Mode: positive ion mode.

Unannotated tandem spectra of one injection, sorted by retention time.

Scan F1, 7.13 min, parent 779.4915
155.0646 = 4, 349.1938 = 3, 449.3010 = 16, 450.3054 = 5, 451.3054 = 4, 451.3450 = 3, 457.3340 = 2, 479.3528 = 5, 510.4661 = 3, 612.4540 = 2, 636.4733 = 3, 775.5354 = 3, 776.4408 = 2, 776.5222 = 4, 777.3362 = 2, 777.4888 = 4, 777.5141 = 5, 779.4918 = 100

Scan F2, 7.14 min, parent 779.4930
124.0363 = 3, 225.1142 = 3, 277.0957 = 3, 325.2020 = 3, 329.2101 = 3, 349.2931 = 3, 351.2186 = 4, 441.2966 = 3, 449.3075 = 5, 477.3071 = 3, 479.3147 = 4, 569.1929 = 3, 775.2391 = 3, 775.4835 = 3, 775.5275 = 3, 776.5130 = 4, 777.4809 = 6, 779.4901 = 100

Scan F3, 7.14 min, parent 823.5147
184.0778 = 5, 295.2386 = 3, 361.7301 = 3, 369.2880 = 5, 401.2096 = 3, 409.3033 = 4, 449.2941 = 7, 467.3173 = 3, 475.3182 = 6, 479.3532 = 5, 482.3479 = 3, 819.4878 = 4, 819.5405 = 4, 820.4862 = 7, 821.4269 = 4, 821.5140 = 13, 821.5545 = 15, 823.5232 = 100

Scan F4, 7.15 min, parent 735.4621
133.0917 = 2, 187.1071 = 2, 228.1373 = 2, 250.1867 = 2, 311.1486 = 2, 389.2673 = 2, 405.3113 = 2, 449.3012 = 2, 512.3862 = 2, 545.3580 = 3, 565.3224 = 2, 728.4279 = 2, 732.4523 = 4, 732.5126 = 3, 733.3289 = 3, 733.4553 = 27, 733.5365 = 2, 735.4657 = 100

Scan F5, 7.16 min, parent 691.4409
117.0921 = 2, 125.1070 = 3, 187.0912 = 2, 225.1039 = 2, 237.1502 = 2, 262.1453 = 2, 267.1603 = 2, 293.2035 = 2, 441.3374 = 2, 537.2888 = 2, 673.4382 = 2, 687.8010 = 2, 688.4144 = 4, 689.3242 = 2, 689.4332 = 11, 689.4817 = 8, 689.5720 = 2, 691.4390 = 100

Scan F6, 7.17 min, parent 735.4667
137.1321 = 2, 189.0458 = 3, 189.1091 = 2, 201.1342 = 2, 335.1734 = 2, 339.0938 = 2, 340.2311 = 2, 345.2271 = 3, 362.2841 = 2, 479.3374 = 3, 493.3246 = 2, 499.3452 = 3, 545.3499 = 3, 611.3375 = 3, 669.4657 = 3, 733.4494 = 30, 733.5059 = 5, 735.4664 = 100

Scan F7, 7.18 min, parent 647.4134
146.0948 = 1, 155.1025 = 2, 177.1106 = 2, 184.0706 = 3, 221.1421 = 2, 223.1313 = 1, 442.3825 = 1, 533.3284 = 1, 627.4346 = 1, 628.4146 = 2, 640.0695 = 1, 643.8876 = 2, 644.0204 = 2, 644.4400 = 2, 645.4176 = 9, 645.4653 = 2, 645.7363 = 3, 647.4125 = 100

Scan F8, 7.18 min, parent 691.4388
89.0629 = 4, 184.0705 = 2, 184.0971 = 2, 186.1595 = 2, 209.0509 = 2, 227.1259 = 2, 243.2150 = 2, 267.1606 = 2, 295.2392 = 2, 417.2253 = 2, 445.3108 = 2, 461.3129 = 2, 507.2565 = 2, 673.4365 = 2, 688.4259 = 3, 689.0938 = 6, 689.4346 = 8, 691.4376 = 100

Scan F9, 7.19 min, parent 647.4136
133.0850 = 2, 177.1134 = 1, 184.0705 = 4, 189.1254 = 1, 201.1328 = 1, 219.1111 = 1, 438.7423 = 1, 455.3093 = 2, 458.4052 = 1, 562.4454 = 1, 587.4044 = 2, 609.4225 = 1, 627.4440 = 1, 640.0649 = 1, 644.4261 = 1, 645.0707 = 2, 645.4241 = 8, 647.4121 = 100

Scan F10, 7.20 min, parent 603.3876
133.0888 = 3, 199.0910 = 3, 227.1371 = 2, 275.2386 = 1, 319.2245 = 2, 416.2339 = 2, 420.3467 = 1, 426.3746 = 1, 429.2695 = 1, 542.2551 = 2, 543.3839 = 2, 565.3421 = 1, 588.3991 = 2, 600.6906 = 1, 601.0642 = 1, 601.3748 = 6, 601.4076 = 6, 603.3878 = 100

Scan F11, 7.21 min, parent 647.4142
153.0919 = 2, 177.1151 = 3, 184.0747 = 3, 188.1003 = 2, 193.1567 = 2, 273.1850 = 2, 277.1105 = 2, 393.2266 = 2, 422.2430 = 3, 435.3181 = 2, 440.3521 = 3, 601.0502 = 2, 629.4533 = 2, 639.4124 = 2, 643.8869 = 3, 645.0781 = 3, 645.4127 = 10, 647.4149 = 100

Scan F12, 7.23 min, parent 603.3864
89.0611 = 3, 117.0937 = 2, 133.0838 = 3, 144.0769 = 2, 166.0885 = 4, 173.0912 = 2, 210.1194 = 3, 277.2103 = 3, 317.1843 = 2, 339.8949 = 2, 369.2694 = 1, 379.2653 = 2, 470.8412 = 2, 569.4642 = 1, 601.0507 = 3, 601.3833 = 7, 601.4401 = 3, 603.3829 = 100

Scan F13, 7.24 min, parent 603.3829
89.0563 = 5, 103.0395 = 4, 133.0849 = 6, 188.1023 = 4, 265.1692 = 2, 300.7368 = 2, 324.1827 = 3, 367.2847 = 3, 383.9233 = 4, 427.9455 = 2, 433.3031 = 4, 569.3802 = 2, 600.4457 = 3, 600.4780 = 2, 601.3755 = 5, 601.4193 = 4, 601.7106 = 4, 603.3850 = 100

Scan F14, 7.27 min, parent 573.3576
89.0599 = 10, 133.0850 = 9, 144.0769 = 6, 177.1113 = 4, 188.1053 = 5, 199.1255 = 3, 232.1300 = 4, 313.3116 = 3, 364.1999 = 3, 419.2230 = 3, 566.7084 = 3, 570.3526 = 6, 570.8586 = 8, 571.3659 = 8, 571.4374 = 3, 571.6961 = 11, 571.8557 = 5, 573.3561 = 100

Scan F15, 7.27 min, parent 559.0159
81.0528 = 4, 89.0588 = 5, 133.0860 = 6, 166.0884 = 9, 177.1103 = 4, 221.1162 = 4, 235.7906 = 3, 265.1704 = 3, 278.7165 = 4, 296.2333 = 3, 433.2451 = 3, 456.7911 = 3, 556.6738 = 4, 557.0042 = 3, 557.0383 = 3, 557.3392 = 5, 557.4043 = 7, 559.0153 = 100

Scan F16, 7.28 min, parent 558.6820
80.0562 = 3, 89.0592 = 6, 133.0842 = 13, 144.0745 = 7, 166.0889 = 6, 177.1129 = 3, 188.1029 = 10, 210.1170 = 3, 221.1371 = 3, 254.1457 = 5, 298.6737 = 3, 322.7471 = 3, 551.3493 = 5, 552.0398 = 3, 555.3422 = 3, 555.4062 = 3, 557.0120 = 6, 558.6817 = 100

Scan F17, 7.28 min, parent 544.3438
89.0605 = 25, 97.0985 = 9, 133.0805 = 8, 144.0723 = 7, 177.1133 = 15, 188.1018 = 17, 200.1486 = 7, 210.1167 = 8, 221.1314 = 6, 322.2345 = 10, 366.2688 = 6, 377.2097 = 7, 487.3279 = 7, 541.3531 = 9, 541.3929 = 9, 542.3375 = 19, 542.6708 = 9, 544.3389 = 100

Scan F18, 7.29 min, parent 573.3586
144.0748 = 19, 155.0956 = 9, 166.0910 = 13, 171.1095 = 7, 188.1073 = 8, 206.7842 = 6, 221.1410 = 7, 331.1663 = 6, 531.8608 = 7, 540.2750 = 7, 566.7015 = 6, 569.1554 = 6, 570.3566 = 33, 570.8522 = 20, 571.2108 = 7, 571.3582 = 19, 571.4171 = 22, 573.3538 = 100

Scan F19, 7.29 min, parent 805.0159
87.0447 = 2, 89.0657 = 3, 133.0868 = 3, 184.0724 = 10, 225.2583 = 2, 276.1561 = 3, 283.2614 = 3, 284.2584 = 2, 361.2685 = 2, 363.2989 = 2, 475.3195 = 3, 801.4966 = 4, 802.0311 = 17, 802.5318 = 16, 802.6094 = 3, 803.0375 = 4, 803.5095 = 3, 805.0135 = 100

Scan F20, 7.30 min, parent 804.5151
89.0599 = 3, 133.0843 = 4, 144.0735 = 2, 177.1241 = 1, 184.0700 = 5, 309.1905 = 2, 366.2638 = 1, 443.3039 = 2, 475.3340 = 1, 771.5130 = 2, 793.5281 = 1, 800.4904 = 1, 801.4557 = 2, 801.5170 = 6, 802.0350 = 20, 802.4736 = 2, 802.5383 = 24, 804.5146 = 100

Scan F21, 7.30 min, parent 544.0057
89.0583 = 4, 102.0674 = 3, 122.0685 = 5, 133.0861 = 7, 144.0755 = 8, 166.0912 = 5, 211.1189 = 3, 221.1241 = 5, 251.0818 = 3, 254.1348 = 4, 371.2498 = 4, 457.3143 = 4, 525.3246 = 4, 528.3691 = 3, 541.3270 = 4, 541.3801 = 6, 542.3433 = 4, 544.0073 = 100

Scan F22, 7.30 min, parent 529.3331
89.0580 = 7, 97.0979 = 7, 107.0462 = 4, 133.0518 = 4, 133.0876 = 13, 135.1135 = 4, 144.0791 = 6, 166.0865 = 5, 221.1393 = 7, 276.1646 = 4, 333.1925 = 4, 397.2123 = 4, 526.3193 = 4, 526.8423 = 6, 527.3392 = 8, 527.3785 = 6, 527.6666 = 9, 529.3304 = 100

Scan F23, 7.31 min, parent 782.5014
89.0600 = 3, 133.0875 = 4, 166.0882 = 1, 177.1153 = 2, 199.1221 = 1, 221.1391 = 1, 265.1669 = 1, 287.1738 = 1, 313.3038 = 2, 357.3375 = 1, 771.5159 = 1, 772.0060 = 2, 778.5500 = 2, 779.4943 = 4, 779.5464 = 3, 780.0234 = 19, 780.5264 = 22, 782.5005 = 100

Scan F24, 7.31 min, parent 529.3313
97.0979 = 8, 113.1248 = 6, 124.0832 = 9, 133.0835 = 5, 166.0886 = 9, 177.1133 = 13, 188.1475 = 5, 199.1301 = 6, 232.1274 = 7, 322.2261 = 5, 366.2753 = 5, 471.3280 = 5, 490.3079 = 5, 522.3358 = 6, 526.3307 = 11, 527.3279 = 11, 527.3831 = 5, 529.3311 = 100

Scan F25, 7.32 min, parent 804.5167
85.1038 = 2, 89.0600 = 2, 133.0848 = 4, 177.1003 = 3, 184.0790 = 4, 283.1769 = 2, 283.2643 = 3, 283.2846 = 3, 375.2954 = 2, 428.2886 = 3, 485.3387 = 2, 793.5181 = 2, 801.4565 = 3, 801.5282 = 2, 802.0367 = 18, 802.5415 = 19, 802.6444 = 2, 804.5133 = 100

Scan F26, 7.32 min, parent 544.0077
85.1014 = 9, 133.0853 = 8, 192.1050 = 6, 226.0816 = 6, 232.2226 = 7, 265.1394 = 6, 323.2282 = 6, 326.2229 = 6, 363.2664 = 6, 410.3003 = 6, 435.2211 = 6, 461.9315 = 10, 488.7372 = 8, 494.0108 = 6, 541.3036 = 10, 542.0059 = 8, 542.3295 = 10, 544.0062 = 100

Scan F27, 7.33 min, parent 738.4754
89.0650 = 2, 133.0846 = 4, 144.0775 = 1, 166.0897 = 1, 177.1126 = 2, 221.1357 = 3, 227.1253 = 1, 243.1522 = 2, 397.2471 = 1, 460.3283 = 1, 559.3730 = 1, 727.4809 = 1, 727.9891 = 1, 735.4633 = 4, 735.9926 = 15, 736.4301 = 1, 736.4937 = 13, 738.4751 = 100

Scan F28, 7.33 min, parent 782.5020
89.0596 = 3, 133.0852 = 5, 141.1658 = 2, 177.1110 = 2, 188.0998 = 3, 233.1375 = 2, 265.1663 = 2, 300.2265 = 2, 528.3212 = 2, 750.5035 = 2, 771.5236 = 2, 772.0209 = 2, 778.5060 = 3, 779.4893 = 3, 779.5269 = 3, 780.0283 = 12, 780.5212 = 18, 782.4999 = 100

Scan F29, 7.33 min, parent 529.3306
80.0561 = 8, 89.0596 = 10, 155.0967 = 11, 166.0923 = 6, 187.0904 = 4, 236.1891 = 4, 307.1276 = 4, 329.3052 = 4, 369.2489 = 5, 419.2257 = 4, 469.3283 = 6, 502.2570 = 5, 513.3737 = 4, 526.3311 = 11, 526.8290 = 11, 527.3335 = 14, 527.3905 = 6, 529.3334 = 100

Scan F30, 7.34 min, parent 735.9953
89.0606 = 25, 102.0683 = 7, 111.1220 = 7, 133.0854 = 26, 177.1133 = 14, 221.1387 = 19, 243.1493 = 9, 265.1667 = 10, 307.1596 = 8, 313.3099 = 7, 727.4925 = 19, 727.9962 = 13, 728.4825 = 8, 732.4869 = 8, 733.4507 = 16, 733.5107 = 23, 734.4506 = 18, 735.9974 = 100

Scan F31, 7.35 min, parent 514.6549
124.0778 = 8, 133.0916 = 6, 159.1155 = 5, 166.0879 = 7, 189.1104 = 5, 191.1115 = 5, 250.8032 = 5, 287.0359 = 5, 295.8125 = 5, 357.2209 = 6, 449.4421 = 5, 475.2838 = 5, 477.3434 = 9, 482.2745 = 6, 495.3570 = 11, 511.8336 = 5, 512.3438 = 14, 514.6551 = 100

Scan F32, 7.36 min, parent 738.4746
85.1020 = 1, 87.0450 = 1, 89.0595 = 3, 133.0872 = 2, 144.0737 = 2, 177.1093 = 3, 221.1357 = 1, 265.1552 = 2, 298.1633 = 1, 377.2142 = 1, 483.3639 = 2, 655.3455 = 1, 727.4796 = 2, 727.9741 = 1, 735.4684 = 5, 735.9933 = 16, 736.4977 = 16, 738.4764 = 100

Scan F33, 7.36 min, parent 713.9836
89.0603 = 12, 133.0845 = 35, 166.0901 = 6, 177.1123 = 16, 210.1147 = 6, 221.1453 = 10, 239.1492 = 6, 289.1671 = 6, 333.1891 = 10, 388.2828 = 6, 435.2248 = 7, 683.4630 = 6, 705.4716 = 12, 705.9730 = 9, 711.5002 = 9, 712.0082 = 11, 712.4639 = 5, 713.9837 = 100

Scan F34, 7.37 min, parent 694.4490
89.0592 = 4, 133.0836 = 4, 155.0986 = 1, 166.0890 = 1, 177.1121 = 3, 221.1371 = 2, 232.1284 = 1, 243.1512 = 2, 276.1543 = 1, 313.3117 = 1, 377.2174 = 1, 683.4596 = 3, 683.9557 = 2, 684.4576 = 2, 691.4383 = 1, 691.9701 = 17, 692.4706 = 14, 694.4483 = 100

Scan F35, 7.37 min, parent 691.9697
89.0599 = 25, 133.0854 = 26, 177.1141 = 13, 199.1269 = 10, 221.1388 = 8, 265.1583 = 7, 267.1589 = 8, 287.1843 = 7, 344.2563 = 7, 366.2619 = 9, 377.2125 = 8, 683.4600 = 20, 683.9547 = 17, 689.4225 = 10, 689.4874 = 17, 690.4086 = 9, 690.4645 = 10, 691.9688 = 100

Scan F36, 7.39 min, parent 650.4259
85.1007 = 1, 89.0588 = 4, 117.0923 = 1, 133.0845 = 8, 141.1576 = 1, 177.1114 = 5, 184.0721 = 2, 188.1049 = 1, 199.1275 = 2, 221.1388 = 3, 254.1448 = 1, 298.1744 = 2, 639.4371 = 2, 639.9276 = 1, 647.4279 = 3, 647.9417 = 10, 648.4464 = 10, 650.4224 = 100

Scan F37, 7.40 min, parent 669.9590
89.0602 = 25, 133.0854 = 28, 177.1129 = 22, 184.0722 = 20, 188.1019 = 11, 199.1234 = 8, 221.1399 = 13, 243.1535 = 6, 322.7392 = 7, 333.1842 = 9, 661.4480 = 8, 661.9409 = 10, 662.4385 = 9, 666.4449 = 6, 667.4155 = 7, 667.4692 = 13, 668.4077 = 9, 669.9600 = 100

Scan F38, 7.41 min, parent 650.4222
89.0597 = 5, 133.0848 = 4, 155.1003 = 1, 177.1129 = 3, 199.1236 = 1, 210.1151 = 1, 221.1361 = 1, 232.1312 = 1, 265.1665 = 1, 357.3397 = 1, 527.3013 = 1, 639.4293 = 3, 639.9355 = 3, 640.4395 = 1, 647.4255 = 2, 647.9442 = 13, 648.4439 = 11, 650.4221 = 100

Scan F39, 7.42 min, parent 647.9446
85.0999 = 7, 89.0594 = 19, 133.0850 = 28, 144.0748 = 12, 177.1147 = 18, 199.1264 = 8, 221.1404 = 19, 232.1261 = 6, 243.1499 = 8, 344.2495 = 8, 357.3372 = 7, 617.4212 = 7, 617.9125 = 6, 639.4344 = 19, 639.9348 = 23, 645.3989 = 6, 645.4496 = 16, 647.9420 = 100

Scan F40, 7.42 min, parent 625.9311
89.0597 = 8, 133.0851 = 9, 177.1101 = 5, 221.1391 = 4, 245.9376 = 7, 246.9209 = 7, 287.9493 = 5, 289.9416 = 4, 477.9930 = 6, 540.0091 = 8, 541.0115 = 7, 558.0150 = 5, 617.4120 = 8, 617.9178 = 6, 622.0311 = 39, 623.0315 = 100, 624.0332 = 18, 625.9316 = 29

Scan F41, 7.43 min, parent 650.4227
85.1033 = 1, 89.0590 = 3, 133.0850 = 4, 155.0972 = 2, 177.1111 = 3, 199.1235 = 1, 221.1415 = 1, 265.1606 = 1, 344.2538 = 1, 357.3373 = 1, 358.3398 = 1, 377.2179 = 1, 639.4268 = 3, 647.3976 = 2, 647.4276 = 3, 647.9462 = 9, 648.4445 = 12, 650.4214 = 100

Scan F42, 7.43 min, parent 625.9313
89.0593 = 4, 133.0842 = 7, 177.1100 = 4, 245.9336 = 7, 287.9455 = 4, 329.9582 = 4, 393.9694 = 5, 540.0007 = 9, 541.0133 = 8, 559.0233 = 5, 617.4157 = 8, 617.9266 = 5, 622.0305 = 45, 623.0329 = 100, 624.0324 = 19, 624.3802 = 4, 625.9282 = 20

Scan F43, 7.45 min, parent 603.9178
80.0543 = 13, 89.0602 = 42, 133.0835 = 40, 177.1123 = 31, 188.1037 = 9, 199.0934 = 9, 199.1235 = 15, 221.1380 = 20, 243.1492 = 11, 265.1598 = 14, 344.2487 = 8, 483.2799 = 11, 573.3954 = 10, 595.4087 = 45, 595.9018 = 29, 601.4117 = 12, 601.9507 = 9, 603.9152 = 100

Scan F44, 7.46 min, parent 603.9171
89.0581 = 25, 102.0675 = 15, 117.0907 = 13, 133.0822 = 34, 155.0988 = 12, 177.1123 = 45, 188.1021 = 16, 221.1406 = 29, 232.1265 = 14, 276.1558 = 12, 344.7607 = 11, 366.2669 = 25, 483.2795 = 12, 483.7838 = 11, 595.4009 = 41, 595.9082 = 44, 602.3583 = 18, 603.9142 = 100

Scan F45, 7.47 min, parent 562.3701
89.0587 = 5, 133.0848 = 4, 155.1015 = 1, 177.1119 = 3, 188.1001 = 1, 199.1244 = 2, 221.1374 = 4, 232.1323 = 1, 243.1510 = 1, 439.2527 = 2, 551.3760 = 2, 551.8782 = 2, 559.1263 = 1, 559.3685 = 2, 559.4016 = 1, 559.8918 = 3, 560.3939 = 5, 562.3680 = 100

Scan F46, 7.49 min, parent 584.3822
89.0607 = 4, 133.0849 = 5, 144.0746 = 1, 166.0925 = 1, 177.1117 = 2, 188.1011 = 1, 199.1243 = 2, 210.1156 = 2, 221.1371 = 2, 254.1423 = 1, 276.1557 = 1, 313.3109 = 1, 573.3832 = 2, 573.8945 = 2, 581.3802 = 1, 581.9069 = 6, 582.4056 = 5, 584.3823 = 100

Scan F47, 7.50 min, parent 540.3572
85.1024 = 1, 89.0601 = 4, 133.0866 = 4, 155.0999 = 1, 177.1111 = 2, 188.1054 = 1, 199.1205 = 1, 210.1178 = 2, 221.1385 = 2, 232.1308 = 2, 254.1388 = 1, 417.2445 = 2, 529.3652 = 2, 529.8636 = 2, 530.3669 = 1, 537.8792 = 4, 538.3808 = 2, 540.3560 = 100

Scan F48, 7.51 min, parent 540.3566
89.0600 = 4, 131.0697 = 1, 133.0866 = 3, 144.0756 = 1, 155.1800 = 1, 166.0934 = 2, 177.1128 = 1, 188.1050 = 2, 199.1203 = 2, 221.1337 = 1, 525.2795 = 1, 529.3638 = 4, 529.8643 = 3, 530.3680 = 1, 537.4125 = 1, 537.8795 = 2, 538.3797 = 2, 540.3566 = 100

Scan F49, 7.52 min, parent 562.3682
133.0842 = 4, 155.0995 = 1, 166.0921 = 2, 177.1113 = 3, 188.0991 = 2, 210.1172 = 2, 221.1409 = 1, 254.1421 = 1, 298.1724 = 2, 439.2438 = 1, 439.7557 = 1, 551.3780 = 3, 551.8812 = 3, 552.3740 = 1, 559.3580 = 1, 559.8986 = 4, 560.3933 = 5, 562.3688 = 100

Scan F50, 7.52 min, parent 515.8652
89.0592 = 100, 111.0671 = 14, 124.0834 = 16, 133.0867 = 82, 144.0770 = 29, 188.1091 = 14, 210.1146 = 26, 227.1273 = 14, 232.1286 = 49, 254.1446 = 26, 333.1917 = 16, 395.2240 = 48, 395.7069 = 18, 435.2162 = 16, 507.3477 = 30, 507.8480 = 44, 513.3480 = 31, 515.8657 = 46

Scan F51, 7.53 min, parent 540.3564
89.0609 = 3, 97.0986 = 1, 133.0853 = 5, 155.1836 = 1, 177.1153 = 2, 188.1022 = 1, 210.1242 = 1, 221.1371 = 2, 276.1577 = 1, 417.2327 = 1, 526.3469 = 1, 529.3660 = 4, 529.8719 = 2, 537.3164 = 1, 537.3647 = 2, 537.8820 = 2, 538.3809 = 2, 540.3559 = 100

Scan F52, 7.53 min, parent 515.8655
80.0543 = 47, 89.0598 = 80, 97.0999 = 45, 133.0866 = 52, 144.0778 = 42, 166.0895 = 47, 177.1097 = 49, 188.1008 = 64, 254.1440 = 74, 322.2372 = 64, 373.2119 = 39, 377.2206 = 36, 395.2279 = 61, 507.3413 = 54, 507.8514 = 51, 513.3477 = 85, 514.3552 = 47, 515.8583 = 100

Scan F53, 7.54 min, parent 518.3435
89.0599 = 4, 133.0841 = 2, 135.0995 = 1, 166.0837 = 1, 177.1114 = 2, 188.0890 = 1, 189.1069 = 1, 210.1161 = 1, 254.1441 = 2, 395.2242 = 2, 395.7281 = 1, 475.3207 = 1, 507.3564 = 3, 507.8528 = 2, 515.3700 = 3, 515.8694 = 2, 516.3812 = 2, 518.3433 = 100

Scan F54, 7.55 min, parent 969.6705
89.0596 = 1, 229.1508 = 1, 283.2435 = 1, 483.3754 = 1, 511.3347 = 1, 521.3849 = 1, 523.3058 = 1, 523.3632 = 6, 524.3607 = 1, 547.3813 = 1, 724.3314 = 1, 906.6301 = 1, 965.7200 = 2, 966.6233 = 1, 966.6983 = 1, 966.7534 = 1, 967.6071 = 1, 969.6707 = 100

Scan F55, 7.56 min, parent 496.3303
89.0592 = 3, 131.0724 = 1, 166.0920 = 2, 199.1249 = 3, 221.1370 = 3, 232.1297 = 2, 254.1448 = 2, 373.2121 = 1, 377.2171 = 1, 456.0656 = 2, 457.2982 = 2, 477.3701 = 2, 485.3290 = 2, 485.8432 = 3, 493.3313 = 3, 493.3663 = 2, 494.3348 = 3, 496.3295 = 100

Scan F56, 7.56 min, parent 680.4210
89.0608 = 4, 131.0843 = 4, 144.0757 = 3, 184.0728 = 8, 219.1248 = 3, 277.1616 = 4, 288.1920 = 4, 439.3552 = 4, 461.3818 = 3, 640.2875 = 4, 663.4351 = 4, 669.4318 = 7, 669.9447 = 5, 670.4071 = 4, 677.4521 = 13, 677.9264 = 9, 678.4373 = 15, 680.4249 = 100

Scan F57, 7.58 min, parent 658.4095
89.0605 = 3, 133.0865 = 7, 144.0726 = 3, 177.1114 = 3, 200.0914 = 2, 215.1429 = 3, 259.1725 = 2, 287.1465 = 3, 307.1656 = 2, 377.2313 = 2, 411.1122 = 2, 613.3431 = 3, 647.4044 = 3, 647.9297 = 2, 655.4065 = 7, 655.9343 = 11, 656.4238 = 15, 658.4090 = 100

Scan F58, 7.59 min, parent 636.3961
89.0629 = 1, 121.1033 = 1, 133.0865 = 3, 145.0650 = 1, 177.1141 = 1, 188.0989 = 1, 221.1418 = 3, 232.1301 = 1, 355.2965 = 1, 373.3058 = 1, 625.4106 = 2, 625.9086 = 2, 633.3981 = 2, 633.4380 = 2, 633.9191 = 4, 634.4131 = 3, 634.4830 = 1, 636.3947 = 100

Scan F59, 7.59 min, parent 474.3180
125.1322 = 2, 135.1186 = 3, 144.0740 = 2, 166.0920 = 4, 177.1105 = 4, 188.1010 = 3, 275.2803 = 2, 286.2108 = 2, 313.2847 = 2, 425.3472 = 3, 437.3485 = 2, 441.3836 = 2, 453.3314 = 3, 454.3369 = 3, 455.3591 = 4, 471.3120 = 5, 472.3270 = 2, 474.3190 = 100

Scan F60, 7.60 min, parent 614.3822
89.0648 = 2, 133.0846 = 3, 144.0794 = 1, 155.0937 = 1, 161.0938 = 2, 177.1131 = 2, 199.0903 = 2, 199.1229 = 2, 254.1423 = 2, 352.2324 = 1, 374.2558 = 2, 424.3371 = 1, 603.3989 = 3, 603.8995 = 2, 604.3971 = 1, 611.8995 = 4, 612.4041 = 7, 614.3826 = 100

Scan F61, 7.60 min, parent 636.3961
89.0574 = 4, 133.0842 = 3, 147.0820 = 2, 149.1080 = 2, 159.0767 = 2, 177.1177 = 2, 188.1031 = 4, 232.1330 = 3, 337.2371 = 3, 412.3746 = 2, 533.3513 = 2, 625.4034 = 10, 625.9120 = 3, 633.3760 = 3, 633.4554 = 7, 633.9153 = 7, 634.4247 = 9, 636.3962 = 100

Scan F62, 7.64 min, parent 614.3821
133.0870 = 3, 177.1110 = 2, 245.1425 = 2, 311.2960 = 2, 317.1714 = 2, 326.2151 = 2, 427.3611 = 3, 439.3544 = 2, 581.8608 = 2, 597.4343 = 2, 597.5032 = 2, 603.3962 = 3, 603.8897 = 4, 611.3830 = 2, 611.4249 = 4, 611.9099 = 9, 612.4072 = 8, 614.3824 = 100

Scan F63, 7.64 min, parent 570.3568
89.0601 = 3, 107.0512 = 1, 133.0881 = 2, 147.0800 = 1, 166.0904 = 1, 175.1111 = 1, 177.1124 = 2, 188.1005 = 1, 210.1181 = 1, 221.1367 = 1, 243.1542 = 1, 373.3097 = 1, 559.3641 = 4, 559.8685 = 3, 560.3784 = 1, 567.8766 = 4, 568.3821 = 3, 570.3559 = 100

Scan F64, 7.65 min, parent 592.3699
89.0618 = 3, 131.0503 = 1, 131.0685 = 1, 133.0854 = 2, 135.0805 = 2, 166.0903 = 1, 177.1105 = 3, 188.1082 = 1, 210.1164 = 2, 254.1420 = 2, 277.2116 = 1, 569.3068 = 1, 581.3752 = 3, 581.8784 = 2, 589.4177 = 3, 589.8856 = 4, 590.3976 = 6, 592.3685 = 100

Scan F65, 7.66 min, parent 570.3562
83.0843 = 1, 89.0604 = 4, 144.0739 = 3, 155.0972 = 1, 177.1113 = 2, 188.0993 = 1, 199.0975 = 1, 199.1240 = 2, 232.1233 = 2, 276.1523 = 1, 396.7704 = 1, 537.3539 = 1, 559.3617 = 1, 559.8691 = 4, 560.3696 = 1, 567.8778 = 3, 568.3754 = 4, 570.3557 = 100

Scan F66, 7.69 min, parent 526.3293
89.0607 = 3, 107.0484 = 1, 133.0646 = 1, 133.0848 = 3, 146.0918 = 1, 151.1101 = 1, 155.0971 = 2, 177.1127 = 3, 210.1154 = 1, 232.1291 = 2, 329.2862 = 2, 407.3256 = 1, 467.3524 = 4, 468.3578 = 1, 515.3410 = 2, 515.8395 = 2, 524.3470 = 2, 526.3297 = 100

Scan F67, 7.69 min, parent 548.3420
87.0462 = 2, 89.0599 = 1, 102.0672 = 1, 133.0634 = 1, 133.0878 = 2, 144.0791 = 2, 177.1130 = 1, 188.1030 = 3, 254.1423 = 1, 329.2817 = 1, 373.3059 = 1, 417.3426 = 1, 537.3508 = 2, 538.3564 = 2, 545.3925 = 2, 545.8629 = 2, 546.3748 = 2, 548.3430 = 100

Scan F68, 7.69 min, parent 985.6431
133.0835 = 1, 981.7012 = 3, 982.7009 = 2, 985.6440 = 100

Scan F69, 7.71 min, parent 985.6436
171.0618 = 1, 981.6929 = 2, 982.6968 = 1, 985.6442 = 100

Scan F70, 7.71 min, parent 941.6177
495.3439 = 1, 937.5986 = 1, 937.6666 = 2, 938.6646 = 1, 941.6173 = 100

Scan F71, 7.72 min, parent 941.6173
937.6658 = 3, 938.6746 = 1, 939.6642 = 1, 941.6169 = 100

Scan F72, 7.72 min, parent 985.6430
133.0840 = 1, 135.0830 = 1, 471.3502 = 1, 981.6902 = 2, 982.6981 = 1, 985.6427 = 100

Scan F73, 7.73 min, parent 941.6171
495.3474 = 1, 937.6615 = 2, 938.6698 = 1, 941.6165 = 100

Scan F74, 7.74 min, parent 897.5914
893.6362 = 2, 894.6448 = 1, 897.5916 = 100
